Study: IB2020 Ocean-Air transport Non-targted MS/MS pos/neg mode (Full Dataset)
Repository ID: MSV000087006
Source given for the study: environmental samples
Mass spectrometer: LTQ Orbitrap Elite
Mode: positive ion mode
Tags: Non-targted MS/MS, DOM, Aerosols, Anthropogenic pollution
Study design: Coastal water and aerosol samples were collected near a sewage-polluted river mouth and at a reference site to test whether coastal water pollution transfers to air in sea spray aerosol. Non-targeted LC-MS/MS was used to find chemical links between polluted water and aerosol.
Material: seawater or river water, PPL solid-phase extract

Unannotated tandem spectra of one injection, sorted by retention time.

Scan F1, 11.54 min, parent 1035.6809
1035.6787 [1.000]
501.2955 [0.035]
754.8187 [0.020]
462.5135 [0.019]
98.9548 [0.019]
268.9150 [0.018]
958.1879 [0.018]
92.8666 [0.018]
488.4044 [0.018]
347.7063 [0.018]
457.2711 [0.018]
965.6627 [0.018]
274.1132 [0.018]
913.5147 [0.017]
74.9924 [0.016]

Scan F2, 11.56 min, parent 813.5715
813.5662 [1.000]
375.1978 [0.015]
744.3648 [0.010]
198.1514 [0.008]
179.0486 [0.008]
69.9381 [0.007]
463.1310 [0.007]
210.8889 [0.007]
486.2716 [0.007]
113.0531 [0.007]
57.0129 [0.007]
172.9290 [0.007]
59.9334 [0.007]

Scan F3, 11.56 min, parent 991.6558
991.6522 [1.000]
501.3012 [0.019]
457.2758 [0.014]
601.4383 [0.010]
58.9686 [0.010]
921.7574 [0.010]
545.3337 [0.010]
511.2215 [0.009]
129.8382 [0.009]
181.9454 [0.009]
366.2465 [0.009]
436.3024 [0.009]
58.9441 [0.009]
482.6754 [0.009]
89.0588 [0.008]
113.9300 [0.008]
237.9505 [0.008]
67.9418 [0.007]

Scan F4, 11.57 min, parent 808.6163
323.2571 [1.000]
89.0594 [0.057]
133.0858 [0.041]
305.2473 [0.040]
177.1109 [0.023]
279.2323 [0.023]
261.2206 [0.018]
160.1807 [0.018]
462.6629 [0.017]
159.8410 [0.016]
633.0641 [0.016]
265.3113 [0.016]
484.0543 [0.016]
315.8822 [0.016]
311.2839 [0.016]
293.3319 [0.016]
486.2845 [0.016]
521.8982 [0.015]
688.1720 [0.015]
280.1973 [0.015]
271.9020 [0.015]
499.0410 [0.015]

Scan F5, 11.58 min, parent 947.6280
947.6251 [1.000]
457.2702 [0.017]
151.9625 [0.016]
501.2988 [0.015]
339.9843 [0.015]
279.9691 [0.011]
545.3165 [0.011]
426.2742 [0.011]
327.3888 [0.011]
680.9712 [0.011]
449.8622 [0.011]
465.0965 [0.011]
129.0522 [0.010]
94.1200 [0.010]
370.1427 [0.010]
898.0854 [0.010]
152.8411 [0.009]
59.9438 [0.009]

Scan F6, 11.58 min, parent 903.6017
903.5980 [1.000]
501.2952 [0.020]
493.6696 [0.012]
690.2548 [0.012]
264.2589 [0.012]
310.9308 [0.012]
479.8531 [0.011]
265.0866 [0.011]
704.1791 [0.011]
260.7191 [0.011]
65.9823 [0.011]
305.8841 [0.010]
59.9732 [0.010]
188.0454 [0.010]
124.0627 [0.010]
221.0613 [0.010]
86.0254 [0.010]

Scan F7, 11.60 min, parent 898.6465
227.1997 [1.000]
454.4569 [0.037]
869.3132 [0.029]
559.1088 [0.028]
808.8645 [0.027]
295.0074 [0.027]
111.0356 [0.027]
864.5984 [0.026]
596.2424 [0.026]
419.8424 [0.026]
673.2470 [0.026]
65.0054 [0.026]
205.2003 [0.026]
108.8808 [0.024]
829.2773 [0.024]
171.8332 [0.024]
68.8980 [0.022]

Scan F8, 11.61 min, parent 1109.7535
1109.7493 [1.000]
1109.9531 [0.043]

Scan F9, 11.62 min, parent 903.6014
903.6005 [1.000]
431.1760 [0.011]
203.0564 [0.011]
869.3555 [0.011]
94.1328 [0.011]
108.9779 [0.011]
891.6986 [0.011]
232.2449 [0.011]
143.1788 [0.011]
143.8546 [0.010]
627.4526 [0.010]
289.0965 [0.010]
161.9702 [0.010]
343.2136 [0.010]
138.9912 [0.010]
61.9473 [0.009]
83.9099 [0.009]
63.0045 [0.009]
56.9334 [0.009]
84.9566 [0.009]

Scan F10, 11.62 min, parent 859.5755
859.5720 [1.000]
457.2751 [0.028]
501.3010 [0.022]
193.9681 [0.012]
458.2774 [0.011]
502.3079 [0.009]
565.3688 [0.009]
545.3246 [0.008]
226.9476 [0.008]
60.0140 [0.008]
527.2211 [0.008]
78.0172 [0.008]
223.2132 [0.008]
182.0558 [0.007]
754.8734 [0.007]
149.8876 [0.007]
325.7384 [0.007]
190.1563 [0.007]
278.8621 [0.007]
82.0203 [0.006]

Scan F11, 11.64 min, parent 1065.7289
1065.7229 [1.000]
1065.9178 [0.041]
1066.0061 [0.033]

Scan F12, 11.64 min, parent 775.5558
775.5524 [1.000]
463.2487 [0.006]
